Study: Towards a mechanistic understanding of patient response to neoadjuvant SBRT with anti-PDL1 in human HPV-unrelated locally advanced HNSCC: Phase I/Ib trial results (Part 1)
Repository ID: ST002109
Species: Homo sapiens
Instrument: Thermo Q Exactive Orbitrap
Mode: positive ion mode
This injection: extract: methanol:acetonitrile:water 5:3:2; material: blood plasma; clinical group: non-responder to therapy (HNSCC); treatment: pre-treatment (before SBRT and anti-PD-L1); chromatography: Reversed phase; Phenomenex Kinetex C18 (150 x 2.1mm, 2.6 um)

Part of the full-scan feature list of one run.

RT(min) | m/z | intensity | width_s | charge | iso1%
3.91 | 162.984 | 5.7e4 | 6 | - | -
3.91 | 206.021 | 5.6e4 | 8 | - | -
3.91 | 182.033 | 5.6e4 | 4 | - | -
3.91 | 140.070 | 5.6e4 | 10 | - | -
3.91 | 225.061 | 5.3e4 | 4 | - | -
3.91 | 171.006 | 5.3e4 | 2 | - | -
3.91 | 173.956 | 1.2e5 | 3 | - | -
3.91 | 217.105 | 1.1e5 | 8 | - | -
3.91 | 181.072 | 7.5e4 | 5 | - | -
3.91 | 151.062 | 5.6e4 | 5 | - | -
3.91 | 227.983 | 4.7e4 | 3 | - | -
3.91 | 91.028 | 4.5e4 | 6 | - | -
3.92 | 109.377 | 1.6e5 | 3 | - | -
3.92 | 83.486 | 8.8e4 | 4 | - | -
3.92 | 175.957 | 7.9e4 | 10 | - | -
3.92 | 171.076 | 6.6e4 | 17 | - | -
3.92 | 100.957 | 6.0e4 | 2 | - | -
3.93 | 129.536 | 2.1e5 | 8 | - | -
3.93 | 111.024 | 3.6e5 | 9 | - | -
3.94 | 97.969 | 3.6e5 | 8 | - | -
3.94 | 180.022 | 3.6e5 | 8 | - | -
3.94 | 72.938 | 2.9e5 | 4 | - | -
3.94 | 169.977 | 2.7e5 | 10 | - | -
3.94 | 175.492 | 1.4e5 | 9 | - | -
3.94 | 174.999 | 9.4e4 | 3 | - | -
3.94 | 320.884 | 8.9e4 | 9 | - | -
3.94 | 69.496 | 7.8e4 | 7 | - | -
3.94 | 153.011 | 7.5e4 | 10 | - | -
3.94 | 313.929 | 6.2e4 | 6 | - | -
3.94 | 106.050 | 5.6e4 | 2 | - | -
3.94 | 211.988 | 3.2e5 | 8 | - | -
3.94 | 96.961 | 2.1e5 | 4 | - | -
3.94 | 114.967 | 2.0e5 | 11 | - | -
3.94 | 308.858 | 1.3e5 | 8 | - | -
3.94 | 481.982 | 1.0e5 | 4 | - | -
3.94 | 183.982 | 9.1e4 | 7 | - | -
3.94 | 169.006 | 8.7e4 | 9 | - | -
3.94 | 89.004 | 7.1e4 | 7 | - | -
3.94 | 135.992 | 7.1e4 | 9 | - | -
3.94 | 85.068 | 6.2e4 | 2 | - | -
3.94 | 159.987 | 6.0e4 | 5 | - | -
3.94 | 341.924 | 5.3e4 | 5 | - | -
3.94 | 114.074 | 5.0e4 | 6 | - | -
3.95 | 202.509 | 7.3e4 | 13 | - | -
3.95 | 159.989 | 7.1e4 | 4 | - | -
3.95 | 239.011 | 7.0e4 | 4 | - | -
3.95 | 117.530 | 6.1e4 | 4 | - | -
3.95 | 207.501 | 5.9e4 | 7 | - | -
3.95 | 142.086 | 5.8e4 | 5 | - | -
3.95 | 464.131 | 5.4e4 | 4 | - | -
3.95 | 154.938 | 5.0e4 | 4 | - | -
3.95 | 199.000 | 4.4e4 | 2 | - | -
3.95 | 129.046 | 4.2e4 | 3 | - | -
3.96 | 90.008 | 3.1e5 | 10 | - | -
3.96 | 122.964 | 1.2e5 | 9 | - | -
3.96 | 67.997 | 1.1e5 | 6 | - | -
3.96 | 157.006 | 9.4e4 | 9 | - | -
3.96 | 108.525 | 6.1e4 | 6 | - | -
3.96 | 112.040 | 5.8e4 | 8 | - | -
3.96 | 85.040 | 5.8e4 | 2 | - | -
3.96 | 165.007 | 5.2e4 | 5 | - | -
3.96 | 329.918 | 4.8e4 | 2 | - | -
3.96 | 129.959 | 4.6e4 | 5 | - | -
3.96 | 131.035 | 2.4e5 | 10 | - | -
3.96 | 131.032 | 4.2e4 | 2 | - | -
3.97 | 310.855 | 1.1e5 | 7 | - | -
3.97 | 151.005 | 6.2e4 | 8 | - | -
3.97 | 114.961 | 5.5e4 | 3 | - | -
3.97 | 139.996 | 4.9e4 | 5 | - | -
3.97 | 139.087 | 4.7e4 | 3 | - | -
3.97 | 197.021 | 3.7e5 | 8 | - | -
3.97 | 155.987 | 3.7e5 | 8 | - | -
3.97 | 153.998 | 1.8e5 | 8 | - | -
3.97 | 367.991 | 6.1e4 | 2 | - | -
3.98 | 192.976 | 8.7e4 | 11 | - | -
3.98 | 119.523 | 2.4e5 | 9 | - | -
3.98 | 109.376 | 1.9e5 | 2 | - | -
3.98 | 90.006 | 1.7e5 | 6 | - | -
3.98 | 185.989 | 4.7e4 | 12 | - | -
3.99 | 85.040 | 4.9e4 | 4 | - | -
3.99 | 183.986 | 2.5e5 | 8 | 2 | 23
3.99 | 119.026 | 2.1e5 | 6 | - | -
3.99 | 165.994 | 1.6e5 | 6 | - | -
3.99 | 287.889 | 1.3e5 | 8 | - | -
3.99 | 110.052 | 1.2e5 | 11 | - | -
3.99 | 222.016 | 9.9e4 | 10 | - | -
3.99 | 89.012 | 7.3e4 | 8 | - | -
3.99 | 135.530 | 7.1e4 | 7 | - | -
3.99 | 100.933 | 6.6e4 | 3 | - | -
3.99 | 296.038 | 5.7e4 | 7 | - | -
3.99 | 128.514 | 5.5e4 | 2 | - | -
3.99 | 178.086 | 4.2e4 | 5 | - | -
4.00 | 318.887 | 2.9e5 | 6 | - | -
4.00 | 72.938 | 2.9e5 | 7 | - | -
4.00 | 168.999 | 2.6e5 | 6 | - | -
4.00 | 96.962 | 2.2e5 | 7 | - | -
4.00 | 193.989 | 2.1e5 | 7 | - | -
4.00 | 201.991 | 1.7e5 | 10 | - | -
4.00 | 133.927 | 1.6e5 | 8 | - | -
4.00 | 139.963 | 1.5e5 | 7 | - | -
4.00 | 342.015 | 1.5e5 | 8 | - | -
4.00 | 227.011 | 1.4e5 | 4 | - | -
4.00 | 282.910 | 1.3e5 | 10 | - | -
4.00 | 190.967 | 1.2e5 | 8 | - | -
4.00 | 329.006 | 1.2e5 | 11 | - | -
4.00 | 247.943 | 1.1e5 | 5 | - | -
4.00 | 161.494 | 1.0e5 | 2 | - | -
4.00 | 139.999 | 8.6e4 | 8 | - | -
4.00 | 109.990 | 8.5e4 | 6 | - | -
4.00 | 240.181 | 8.4e4 | 3 | - | -
4.00 | 224.996 | 7.8e4 | 8 | - | -
4.00 | 584.205 | 7.5e4 | 13 | - | -
4.00 | 331.915 | 7.5e4 | 10 | - | -
4.00 | 125.964 | 7.1e4 | 19 | - | -
4.00 | 312.943 | 6.8e4 | 10 | - | -
4.00 | 229.012 | 6.6e4 | 9 | - | -
4.00 | 197.001 | 6.5e4 | 8 | - | -
4.00 | 192.062 | 6.1e4 | 14 | - | -
4.00 | 611.186 | 5.7e4 | 16 | - | -
4.00 | 138.495 | 5.6e4 | 8 | - | -
4.00 | 85.068 | 5.4e4 | 3 | - | -
4.00 | 84.067 | 5.3e4 | 10 | - | -
4.00 | 125.096 | 5.3e4 | 5 | - | -
4.00 | 111.067 | 5.0e4 | 3 | - | -
4.00 | 128.082 | 4.2e4 | 3 | - | -
4.00 | 225.991 | 4.0e4 | 5 | - | -
4.00 | 189.489 | 4.0e4 | 3 | - | -
4.00 | 235.092 | 3.7e4 | 5 | - | -
4.00 | 287.980 | 3.1e5 | 11 | - | -
4.00 | 123.049 | 2.4e5 | 5 | - | -
4.00 | 117.960 | 2.1e5 | 13 | - | -
4.00 | 105.091 | 1.9e5 | 28 | - | -
4.00 | 536.165 | 1.6e5 | 15 | 1 | 57
4.00 | 234.956 | 1.5e5 | 8 | - | -
4.00 | 199.975 | 1.5e5 | 7 | - | -
4.00 | 137.000 | 1.5e5 | 8 | - | -
4.00 | 128.107 | 1.4e5 | 25 | - | -
4.00 | 156.077 | 1.4e5 | 3 | - | -
4.00 | 190.071 | 1.3e5 | 29 | - | -
4.00 | 153.915 | 1.1e5 | 2 | - | -
4.00 | 83.487 | 1.1e5 | 2 | - | -
4.00 | 169.002 | 1.0e5 | 7 | - | -
4.00 | 212.012 | 9.3e4 | 6 | - | -
4.00 | 115.017 | 8.0e4 | 7 | - | -
4.00 | 194.118 | 6.8e4 | 14 | - | -
4.00 | 127.972 | 6.7e4 | 15 | - | -
4.00 | 126.537 | 6.3e4 | 1 | - | -
4.00 | 197.992 | 6.2e4 | 12 | - | -
4.00 | 94.066 | 5.6e4 | 11 | - | -
4.00 | 137.065 | 5.1e4 | 3 | - | -
4.00 | 84.961 | 4.3e4 | 2 | - | -
4.00 | 106.050 | 4.1e4 | 7 | - | -
4.01 | 94.546 | 2.6e5 | 6 | - | -
4.01 | 109.377 | 2.6e5 | 2 | - | -
4.01 | 110.669 | 2.5e5 | 2 | - | -
4.01 | 177.087 | 1.8e5 | 18 | - | -
4.01 | 140.070 | 7.6e4 | 3 | - | -
4.01 | 329.030 | 7.0e4 | 7 | - | -
4.01 | 179.991 | 5.9e4 | 9 | - | -
4.01 | 118.066 | 5.5e4 | 28 | - | -
4.01 | 100.957 | 5.3e4 | 5 | - | -
4.01 | 703.212 | 4.3e4 | 3 | - | -
4.01 | 88.113 | 4.2e4 | 5 | - | -
4.02 | 173.957 | 1.4e5 | 6 | - | -
4.02 | 100.051 | 1.0e5 | 17 | - | -
4.02 | 142.962 | 7.1e4 | 6 | - | -
4.02 | 131.053 | 5.4e4 | 10 | - | -
4.02 | 521.136 | 4.7e4 | 4 | - | -
4.02 | 170.985 | 9.3e4 | 7 | - | -
4.02 | 241.002 | 6.9e4 | 8 | - | -
4.02 | 82.023 | 6.6e4 | 14 | - | -
4.02 | 120.015 | 6.5e4 | 8 | - | -
4.04 | 144.043 | 6.7e4 | 15 | - | -
4.04 | 121.040 | 5.5e4 | 10 | - | -
4.04 | 367.991 | 4.6e4 | 3 | - | -
4.04 | 299.258 | 4.2e4 | 2 | - | -
4.04 | 98.014 | 8.1e4 | 8 | - | -
4.05 | 112.520 | 2.5e5 | 7 | - | -
4.05 | 268.104 | 2.2e5 | 38 | - | -
4.05 | 140.070 | 5.0e4 | 1 | - | -
4.05 | 182.033 | 5.7e4 | 17 | - | -
4.05 | 132.066 | 5.4e4 | 3 | - | -
4.05 | 123.081 | 4.5e4 | 3 | - | -
4.05 | 83.041 | 4.1e4 | 5 | - | -
4.05 | 154.050 | 3.6e4 | 4 | - | -
4.06 | 173.078 | 1.5e5 | 25 | - | -
4.06 | 115.087 | 4.0e4 | 5 | - | -
4.06 | 127.112 | 3.7e4 | 5 | - | -
4.06 | 130.123 | 3.5e4 | 3 | - | -
4.07 | 132.004 | 8.8e4 | 16 | - | -
4.07 | 137.964 | 3.1e4 | 4 | - | -
4.07 | 138.066 | 3.5e4 | 4 | - | -
4.08 | 288.004 | 3.1e4 | 2 | - | -
4.08 | 123.049 | 2.1e5 | 6 | - | -
4.08 | 98.985 | 2.1e5 | 20 | - | -
4.08 | 69.046 | 1.9e5 | 14 | - | -
4.08 | 115.018 | 4.9e4 | 3 | - | -
4.08 | 201.972 | 4.4e4 | 4 | - | -
4.08 | 184.097 | 3.4e4 | 3 | - | -
4.09 | 71.061 | 3.6e4 | 13 | - | -
4.09 | 155.082 | 3.8e4 | 15 | - | -
4.09 | 168.102 | 3.2e4 | 7 | - | -
4.10 | 113.108 | 7.7e4 | 19 | - | -
4.10 | 138.480 | 7.4e4 | 10 | - | -
4.10 | 103.039 | 7.3e4 | 7 | - | -
4.10 | 87.100 | 5.8e4 | 12 | - | -
4.10 | 684.202 | 5.2e4 | 10 | - | -
4.10 | 175.012 | 4.5e4 | 4 | - | -
4.10 | 328.983 | 4.4e4 | 6 | - | -
4.10 | 326.937 | 4.3e4 | 5 | - | -
4.10 | 111.537 | 3.8e4 | 6 | - | -
4.10 | 85.048 | 3.6e4 | 6 | - | -
4.10 | 157.083 | 3.6e4 | 32 | - | -
4.10 | 667.176 | 3.4e4 | 8 | - | -
4.11 | 184.933 | 4.7e4 | 3 | - | -
4.11 | 158.118 | 3.7e4 | 31 | - | -
4.11 | 108.056 | 3.1e4 | 3 | - | -
4.11 | 112.062 | 3.9e4 | 20 | - | -
4.11 | 160.097 | 3.4e4 | 4 | - | -
4.12 | 94.546 | 1.8e5 | 4 | - | -
4.12 | 215.984 | 1.0e5 | 9 | - | -
4.12 | 659.834 | 9.7e4 | 5 | - | -
4.12 | 156.984 | 9.5e4 | 7 | - | -
4.12 | 156.077 | 4.4e4 | 3 | - | -
4.12 | 82.639 | 4.4e4 | 4 | - | -
4.12 | 109.377 | 3.8e4 | 3 | - | -
4.13 | 198.011 | 7.6e4 | 13 | - | -
4.13 | 241.104 | 7.3e4 | 25 | - | -
4.13 | 132.066 | 3.7e4 | 2 | - | -
4.13 | 181.122 | 3.5e4 | 2 | - | -
4.13 | 150.077 | 2.8e4 | 9 | - | -
4.13 | 149.071 | 6.5e4 | 23 | - | -
4.13 | 196.154 | 3.4e4 | 4 | - | -
4.14 | 176.030 | 4.6e4 | 11 | - | -
4.14 | 196.126 | 3.9e4 | 6 | - | -
4.14 | 241.002 | 3.9e4 | 4 | - | -
4.15 | 140.070 | 6.1e4 | 2 | - | -
4.15 | 194.975 | 2.8e4 | 3 | - | -
4.16 | 201.976 | 3.6e4 | 4 | - | -
4.16 | 297.242 | 3.2e4 | 3 | - | -
4.16 | 411.094 | 3.3e4 | 8 | - | -
4.17 | 184.003 | 4.4e4 | 5 | - | -
4.19 | 94.546 | 1.6e5 | 10 | - | -
4.19 | 112.520 | 1.2e5 | 6 | - | -
4.19 | 126.537 | 3.6e4 | 4 | - | -
4.19 | 179.991 | 3.5e4 | 4 | - | -
4.19 | 201.972 | 3.3e4 | 14 | - | -
4.19 | 143.082 | 3.1e4 | 8 | - | -
4.19 | 137.096 | 3.0e4 | 3 | - | -
4.19 | 120.081 | 2.7e4 | 3 | - | -
4.19 | 143.154 | 2.6e4 | 3 | - | -
4.19 | 134.045 | 2.4e4 | 3 | - | -
4.19 | 138.066 | 3.5e4 | 10 | - | -
4.19 | 184.097 | 3.3e4 | 4 | - | -
4.19 | 142.961 | 3.0e4 | 3 | - | -
4.19 | 268.978 | 2.9e4 | 7 | - | -
4.19 | 287.149 | 2.9e4 | 3 | - | -
4.19 | 151.087 | 2.9e4 | 4 | - | -
4.19 | 171.102 | 2.8e4 | 4 | - | -
4.20 | 167.081 | 3.0e4 | 18 | - | -
4.21 | 162.998 | 1.0e5 | 25 | - | -
4.21 | 199.169 | 3.1e4 | 4 | - | -
4.21 | 85.048 | 2.7e4 | 2 | - | -
4.22 | 99.081 | 2.6e4 | 10 | - | -
4.22 | 183.138 | 2.9e4 | 3 | - | -
4.25 | 130.123 | 2.6e4 | 44 | - | -
4.25 | 131.053 | 2.8e4 | 11 | - | -
4.25 | 166.050 | 2.7e4 | 6 | - | -
4.25 | 357.066 | 2.5e4 | 3 | - | -
4.25 | 143.107 | 2.4e4 | 3 | - | -
4.26 | 190.993 | 8.5e4 | 27 | - | -
4.26 | 204.087 | 3.3e4 | 52 | - | -
4.26 | 349.017 | 3.0e4 | 4 | - | -
4.26 | 196.126 | 2.8e4 | 9 | - | -
4.26 | 216.018 | 2.6e4 | 7 | - | -
4.26 | 235.133 | 2.5e4 | 3 | - | -
4.26 | 172.170 | 2.4e4 | 3 | - | -
4.27 | 207.985 | 3.8e4 | 18 | - | -
4.27 | 70.041 | 3.5e4 | 8 | - | -
4.27 | 510.185 | 3.2e4 | 6 | - | -
4.27 | 297.242 | 3.0e4 | 5 | - | -
4.27 | 559.131 | 2.3e4 | 4 | - | -
4.28 | 111.067 | 3.9e4 | 13 | - | -
4.28 | 612.184 | 3.9e4 | 14 | - | -
4.28 | 196.154 | 3.8e4 | 5 | - | -
4.28 | 87.101 | 3.3e4 | 4 | - | -
4.28 | 143.154 | 3.0e4 | 14 | - | -
4.28 | 331.915 | 2.8e4 | 3 | - | -
4.28 | 194.081 | 2.7e4 | 5 | - | -
4.28 | 141.055 | 2.5e4 | 2 | - | -
4.29 | 94.547 | 8.4e4 | 13 | - | -
4.29 | 126.537 | 2.6e4 | 5 | - | -
4.29 | 188.100 | 2.6e4 | 4 | - | -
4.29 | 667.176 | 2.6e4 | 4 | - | -
4.33 | 90.009 | 6.0e4 | 6 | - | -
4.33 | 176.953 | 3.2e4 | 11 | - | -
4.33 | 196.993 | 3.1e4 | 5 | - | -
4.33 | 198.001 | 2.7e4 | 13 | - | -
4.33 | 411.093 | 2.5e4 | 7 | - | -
4.34 | 85.048 | 2.9e4 | 11 | - | -
4.34 | 150.077 | 2.7e4 | 3 | - | -
4.34 | 197.117 | 2.5e4 | 6 | - | -
4.34 | 120.066 | 2.5e4 | 4 | - | -
4.34 | 143.082 | 2.4e4 | 2 | - | -
4.34 | 374.098 | 2.3e4 | 4 | - | -
4.34 | 172.170 | 2.0e4 | 2 | - | -
4.36 | 224.988 | 2.5e4 | 3 | - | -
4.36 | 165.994 | 2.2e4 | 2 | - | -
4.37 | 105.111 | 8.7e4 | 8 | - | -
4.37 | 166.050 | 2.8e4 | 6 | - | -
4.37 | 198.992 | 2.7e4 | 7 | - | -
4.37 | 224.067 | 2.6e4 | 5 | - | -
4.37 | 146.060 | 2.6e4 | 3 | - | -
4.37 | 164.071 | 2.2e4 | 3 | - | -
4.39 | 150.077 | 2.9e4 | 6 | - | -
4.39 | 730.245 | 2.8e4 | 4 | - | -
4.39 | 268.978 | 2.7e4 | 6 | - | -
4.39 | 143.082 | 2.6e4 | 29 | - | -
4.39 | 297.242 | 2.2e4 | 9 | - | -
4.40 | 129.055 | 1.6e5 | 33 | - | -
4.40 | 357.066 | 3.1e4 | 2 | - | -
4.40 | 510.185 | 2.9e4 | 17 | - | -
4.40 | 133.101 | 2.7e4 | 6 | - | -
4.40 | 108.056 | 2.2e4 | 5 | - | -
4.41 | 89.072 | 2.6e4 | 29 | - | -
4.41 | 128.062 | 2.6e4 | 3 | - | -
4.41 | 196.126 | 2.2e4 | 16 | - | -
4.41 | 130.522 | 2.7e4 | 2 | - | -
4.42 | 168.102 | 2.5e4 | 12 | - | -
4.43 | 521.137 | 2.2e4 | 15 | - | -
4.44 | 485.112 | 2.4e4 | 4 | - | -
4.44 | 235.133 | 2.4e4 | 12 | - | -
4.44 | 129.074 | 2.1e4 | 3 | - | -
4.44 | 115.029 | 1.9e4 | 5 | - | -
4.45 | 538.145 | 2.5e4 | 3 | - | -
4.45 | 188.100 | 2.0e4 | 4 | - | -
4.46 | 99.014 | 1.0e5 | 8 | - | -
4.46 | 103.087 | 2.9e4 | 3 | - | -
4.46 | 154.123 | 2.3e4 | 5 | - | -
4.46 | 150.996 | 2.2e4 | 5 | - | -
4.47 | 87.100 | 2.5e4 | 4 | - | -
4.47 | 221.154 | 2.2e4 | 4 | - | -
4.48 | 92.523 | 3.3e4 | 11 | - | -
4.48 | 138.986 | 2.5e4 | 27 | - | -
4.49 | 117.028 | 2.5e4 | 6 | - | -
4.51 | 170.985 | 2.3e4 | 8 | - | -
4.51 | 71.050 | 2.0e4 | 4 | - | -
4.51 | 196.097 | 2.0e4 | 4 | - | -
4.53 | 435.170 | 2.5e4 | 10 | - | -
4.54 | 129.139 | 3.1e4 | 3 | - | -
4.54 | 188.100 | 2.2e4 | 2 | - | -
4.54 | 137.133 | 2.2e4 | 6 | - | -
4.54 | 253.216 | 2.2e4 | 2 | - | -
4.54 | 142.962 | 2.2e4 | 10 | - | -
4.54 | 85.085 | 2.1e4 | 9 | - | -
4.54 | 232.980 | 2.0e4 | 5 | - | -
4.54 | 164.071 | 1.9e4 | 4 | - | -
4.55 | 129.055 | 1.3e5 | 9 | - | -
4.55 | 194.081 | 2.2e4 | 5 | - | -
4.55 | 205.107 | 2.4e4 | 7 | - | -
4.55 | 153.998 | 2.2e4 | 5 | - | -
4.56 | 118.034 | 1.6e4 | 4 | - | -
4.58 | 187.133 | 1.7e4 | 5 | - | -
4.59 | 115.029 | 2.7e4 | 6 | - | -
4.59 | 108.056 | 2.3e4 | 2 | - | -
4.59 | 201.972 | 2.3e4 | 10 | - | -
4.59 | 124.059 | 2.2e4 | 10 | - | -
4.59 | 236.998 | 2.1e4 | 7 | - | -
4.59 | 225.185 | 2.0e4 | 6 | - | -
4.59 | 113.097 | 1.9e4 | 4 | - | -
4.59 | 224.067 | 2.7e4 | 22 | - | -
4.59 | 237.221 | 2.5e4 | 13 | - | -
4.59 | 133.101 | 2.4e4 | 16 | - | -
4.59 | 119.086 | 2.1e4 | 3 | - | -
4.59 | 133.097 | 2.0e4 | 5 | - | -
4.60 | 131.070 | 2.2e4 | 5 | - | -
4.61 | 99.014 | 8.2e4 | 7 | - | -
4.61 | 197.117 | 2.2e4 | 5 | - | -
4.62 | 108.518 | 4.6e4 | 39 | - | -
4.62 | 109.065 | 1.9e4 | 4 | - | -
4.63 | 71.030 | 3.5e4 | 27 | - | -
4.63 | 69.034 | 2.7e4 | 28 | - | -
4.63 | 214.123 | 2.6e4 | 10 | - | -
4.63 | 217.105 | 2.4e4 | 5 | - | -
4.63 | 297.242 | 2.2e4 | 6 | - | -
4.63 | 137.133 | 2.1e4 | 4 | - | -
4.63 | 170.961 | 2.0e4 | 3 | - | -
4.63 | 269.247 | 1.7e4 | 3 | - | -
4.64 | 369.351 | 2.3e4 | 6 | - | -
4.64 | 106.992 | 2.3e4 | 7 | - | -
4.64 | 129.102 | 2.2e4 | 5 | - | -
4.64 | 118.968 | 2.0e4 | 5 | - | -
4.64 | 269.107 | 1.8e4 | 3 | - | -
4.64 | 153.055 | 1.9e4 | 3 | - | -
4.65 | 118.035 | 2.3e4 | 8 | - | -
4.65 | 128.062 | 1.8e4 | 7 | - | -
4.67 | 207.985 | 2.5e4 | 12 | - | -
4.68 | 129.139 | 2.3e4 | 7 | - | -
4.69 | 129.055 | 1.3e5 | 14 | - | -
4.69 | 111.541 | 3.3e4 | 21 | - | -
